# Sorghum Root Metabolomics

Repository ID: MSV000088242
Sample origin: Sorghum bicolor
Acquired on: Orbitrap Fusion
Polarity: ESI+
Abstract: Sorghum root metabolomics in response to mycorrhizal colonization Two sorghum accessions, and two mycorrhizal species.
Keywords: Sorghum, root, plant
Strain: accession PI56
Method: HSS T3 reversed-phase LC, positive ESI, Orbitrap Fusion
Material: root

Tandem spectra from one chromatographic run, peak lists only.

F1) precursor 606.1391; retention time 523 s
121.0276:20 236.0370:6 281.0436:5 315.0319:100 317.0470:8 339.0644:7

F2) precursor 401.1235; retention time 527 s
107.8726:5 173.4987:20 173.5172:28 205.4809:6 269.0804:100

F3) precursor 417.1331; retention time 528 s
86.0960:5 160.0059:37 167.0700:12 169.0497:5 173.0595:6 198.0215:78 214.0524:8 240.0753:4 255.0650:100 270.0764:5

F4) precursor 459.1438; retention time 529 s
167.0701:10 179.0159:10 181.0306:8 191.0702:8 207.0863:6 223.0420:100 231.9468:4 297.0143:5 355.0563:5

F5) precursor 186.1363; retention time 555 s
81.0695:6 96.0803:21 98.0595:100 124.1115:54

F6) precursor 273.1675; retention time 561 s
107.0484:9 121.0278:11 143.9165:4 273.1667:100

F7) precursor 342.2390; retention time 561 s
192.1747:6 210.1853:77 220.1698:5 222.1853:7 228.1957:6 234.1853:19 236.2009:18 238.1806:5 253.2277:7 261.1964:5 262.1803:100 279.2068:4 280.1914:6

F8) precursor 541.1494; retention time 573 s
121.0281:9 122.9288:5 255.7190:5 267.0649:14 268.0726:32 269.0805:19 272.8177:5 285.0755:93 295.0965:80 373.0713:15 374.0779:39 375.0859:8 386.0300:5 405.0969:8 406.1057:5 415.1171:15 447.6747:6 509.1232:24 541.1494:100

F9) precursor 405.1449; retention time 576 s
95.9354:6 249.0409:6 293.0440:14 305.0808:37 307.0962:6 327.1170:5 347.7654:5 359.0919:100 387.0893:10 405.1441:39

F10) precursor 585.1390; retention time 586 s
121.0275:7 269.0801:59 295.0956:40 373.0702:7 389.1002:5 405.0964:100 415.1177:9 421.1276:4 455.1103:4 491.1118:5 523.1381:9 541.1531:7

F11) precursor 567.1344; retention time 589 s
127.0382:4 153.0181:100 195.0285:5 261.0405:6 301.0718:33

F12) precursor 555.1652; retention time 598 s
82.9594:4 121.0280:7 172.9057:4 218.2018:5 267.0643:8 268.0721:28 269.0806:20 295.0961:96 299.0910:100 299.1289:7 316.9188:5 387.0866:26 388.0944:44 389.1005:5 415.1176:21 419.1134:10 423.1799:7 506.0889:15 507.1020:6 523.1378:24 537.1138:7 555.1688:100

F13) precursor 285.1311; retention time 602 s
217.8944:3 225.0896:5 242.0572:7 267.0652:9 270.0522:16 285.1305:100

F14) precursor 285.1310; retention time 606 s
81.0700:8 96.9295:6 107.8749:6 155.0062:6 169.8057:7 242.0568:16 267.0662:14 270.0522:27 285.1306:100

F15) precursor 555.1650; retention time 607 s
121.0277:10 267.0647:8 268.0725:34 269.0804:22 295.0962:51 299.0911:100 373.0685:7 387.0866:13 388.0943:29 389.1025:7 403.1180:6 415.1186:9 419.1129:11 495.1003:4 523.1387:14 555.1627:70

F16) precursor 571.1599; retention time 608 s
92.9753:5 121.0281:9 167.8688:5 184.0729:9 269.0807:100 281.0800:9 309.0767:8 311.0913:67 321.0768:12 385.1067:9 403.1174:28 413.1059:10 419.1122:34 427.3489:9 431.1127:6

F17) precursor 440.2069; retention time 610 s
128.0464:5 267.0643:10 268.0678:17 271.1323:23 272.1361:39 364.1618:6 391.1555:9 392.1570:78 408.1823:6 409.1838:100

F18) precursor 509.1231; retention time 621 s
255.0649:100 271.0599:14 383.0911:25 384.0989:51 389.1016:6 509.1226:17

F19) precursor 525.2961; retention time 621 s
255.0639:6 267.0620:4 277.1399:7 447.2150:30 464.2420:100

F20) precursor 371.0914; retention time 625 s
121.0283:10 130.4453:6 173.5008:33 173.5194:17 202.7483:5 248.7253:6 255.5975:6 371.0910:100

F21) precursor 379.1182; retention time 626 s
89.5448:4 132.1941:5 148.5130:10 148.5240:6 157.9706:5 173.5078:12 281.2273:10 379.1174:100

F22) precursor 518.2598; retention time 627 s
201.1276:7 205.0854:16 229.1218:22 233.0803:15 233.1532:11 237.1110:8 243.1378:5 247.1319:11 251.0917:6 261.1482:100 265.1066:19 271.1317:8 275.1639:62 289.1425:14 303.1591:75 325.0113:4 382.2618:5

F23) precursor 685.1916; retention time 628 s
255.0654:10 269.0804:53 383.0909:55 384.0987:32 523.1380:100

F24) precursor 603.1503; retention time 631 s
121.0285:100 275.1267:6 285.0768:18 299.0912:9 327.0862:12 405.1020:12 419.1143:18 438.1107:6

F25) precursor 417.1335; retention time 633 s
255.0650:21 281.0806:100 417.1334:7

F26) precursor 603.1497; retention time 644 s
121.0280:39 267.0671:5 269.0806:6 285.0756:37 295.0964:92 303.0864:5 363.0870:5 391.0815:9 405.0970:100 406.1025:4 415.1182:11 541.1492:86

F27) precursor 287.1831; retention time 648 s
121.0277:12 153.0175:14 161.0587:7 187.9902:3 193.0133:5 201.8056:3 245.0812:3 287.1822:100

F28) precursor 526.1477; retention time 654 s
121.0279:6 255.0650:100 281.0807:84 383.0912:46 384.0991:52 391.0820:5 401.1017:9 509.1227:24

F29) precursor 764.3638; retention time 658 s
231.0429:6 242.1207:24 277.2159:12 295.2267:6 326.2134:6 335.2032:5 344.1402:51 345.1470:8 352.2303:24 455.2575:100 527.2759:7

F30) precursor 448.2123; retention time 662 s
165.0692:12 431.1846:6 448.2114:100

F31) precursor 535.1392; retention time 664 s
267.0648:57 269.0805:74 281.0807:100 287.1633:5

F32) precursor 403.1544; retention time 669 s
183.0620:4 331.0949:7 345.1120:19 399.6514:4 403.1537:100

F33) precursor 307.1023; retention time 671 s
107.0485:6 123.1172:13 136.9909:5 163.0760:7 165.0921:6 175.9918:7 202.7734:6 219.1376:100 234.1486:86 247.1326:34 261.1485:29 301.7593:7

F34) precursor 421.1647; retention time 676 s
101.1076:5 112.9563:5 121.0275:7 197.1304:5 213.0188:6 253.1949:8 253.3148:5 271.2069:8 299.2032:6 309.0753:6 347.1270:5 421.1642:100

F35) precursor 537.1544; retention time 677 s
269.0807:100 383.0915:44 398.1147:100 417.0963:9 537.1469:13

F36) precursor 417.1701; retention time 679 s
255.0648:10 319.0962:100 320.1049:5 347.1252:9 402.0709:5 417.1695:41

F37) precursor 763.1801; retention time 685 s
255.0650:100 295.7992:4 359.9283:4 383.0911:32 384.0988:28 509.1237:54

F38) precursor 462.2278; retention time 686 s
139.5036:4 169.1648:4 173.4982:16 173.5175:25 445.2029:10 462.2275:100

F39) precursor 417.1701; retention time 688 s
105.0696:8 111.1057:5 214.1083:6 225.1150:6 255.0652:17 279.3269:6 345.1113:7 359.1264:22 417.1696:100

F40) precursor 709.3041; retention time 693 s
347.0926:4 389.1042:9 433.0959:4 503.2605:12 605.2943:6 623.3039:34 665.3133:100 709.3038:8

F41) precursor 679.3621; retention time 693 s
109.0644:6 116.0163:6 119.0853:5 144.0115:6 159.1161:4 162.0215:53 173.1326:5 179.0482:48 213.1632:5 231.1714:5 245.1896:16 257.1890:5 311.2368:100 339.2666:4 351.2141:5 443.2623:9

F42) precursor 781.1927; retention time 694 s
255.0650:24 281.0460:6 281.0807:100 383.0912:11 384.0993:8 401.1021:9 509.1226:5

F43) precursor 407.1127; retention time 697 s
113.9736:2 148.0233:2 153.1385:1 255.0643:10 266.0568:2 267.0639:11 281.0822:2 391.0823:3 407.1121:100

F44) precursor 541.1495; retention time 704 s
121.0280:15 255.0650:57 269.0807:47 281.0807:100 383.0912:46 384.0992:41 401.1017:11 405.0964:5 523.1339:13

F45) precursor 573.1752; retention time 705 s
92.9434:5 121.0279:65 149.0047:4 170.9927:5 177.0543:15 269.0806:25 297.0747:11 419.0536:9 419.1129:100

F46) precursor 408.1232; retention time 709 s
254.0298:2 267.0657:7 271.1320:10 391.1536:16 393.1007:2 408.1230:100

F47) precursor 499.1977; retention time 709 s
291.1389:14 307.0469:13 337.1442:100 337.1924:5 394.1068:5 499.1974:35

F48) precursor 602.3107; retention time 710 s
81.0696:5 95.0852:5 216.0564:7 224.1102:10 231.0433:14 233.0587:6 242.1207:76 249.2212:6 259.2061:4 277.2161:18 294.2421:6 295.2263:8 299.1423:7 326.2153:9 334.2196:8 335.2043:10 344.1399:100 345.1476:10 352.2304:45 409.2525:7 455.2571:98 527.2782:7

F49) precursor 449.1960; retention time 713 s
141.0799:4 146.8508:5 183.1647:5 449.1959:100

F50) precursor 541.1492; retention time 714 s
121.0279:91 255.0651:100 269.0804:7 295.0964:88 415.1177:6 421.1284:4 523.1389:4

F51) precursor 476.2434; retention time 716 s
102.8985:4 108.1240:4 165.0749:4 276.0832:4 476.2427:100

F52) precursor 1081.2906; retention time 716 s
88.9406:5 121.0278:81 166.1922:7 255.0650:100 269.0810:9 295.0965:58 307.7312:5 415.1172:25 421.1280:17 491.7478:5 523.1374:18 561.9829:6 592.8256:6

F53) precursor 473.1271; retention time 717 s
329.0839:55 339.7833:4 401.1056:100 473.1271:23

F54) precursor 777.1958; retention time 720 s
255.0650:100 269.0807:82 383.0918:77 384.0994:58 523.1399:75 698.6098:5

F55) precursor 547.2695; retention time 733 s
92.0945:4 147.0436:28 305.0817:6 368.1202:4 383.1462:10 547.2686:100

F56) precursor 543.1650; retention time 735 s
255.0649:100 281.0807:80 407.1129:4 417.1335:27

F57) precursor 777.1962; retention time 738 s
166.0576:5 255.0647:100 269.0804:85 383.0911:100 384.0983:65 400.4387:7 519.7206:6 523.1383:86

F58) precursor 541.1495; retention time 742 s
121.0279:100 255.0643:8 269.0804:95 281.0807:71 401.1022:5 509.8311:5

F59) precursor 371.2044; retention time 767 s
145.5475:5 147.4159:5 154.4196:4 173.4972:15 173.5164:24 279.4896:5 354.1559:7 371.2036:100

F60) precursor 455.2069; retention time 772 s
89.0614:5 105.9233:5 181.8629:6 267.0646:30 383.7099:6 391.1533:46 423.1807:100

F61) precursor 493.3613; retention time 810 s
176.1580:4 178.1473:4 206.0733:5 250.1774:100 266.1723:42 440.9942:4

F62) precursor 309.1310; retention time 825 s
179.1063:43 253.1397:5 309.1309:100

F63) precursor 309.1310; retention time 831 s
92.8750:4 179.1062:34 309.1308:100
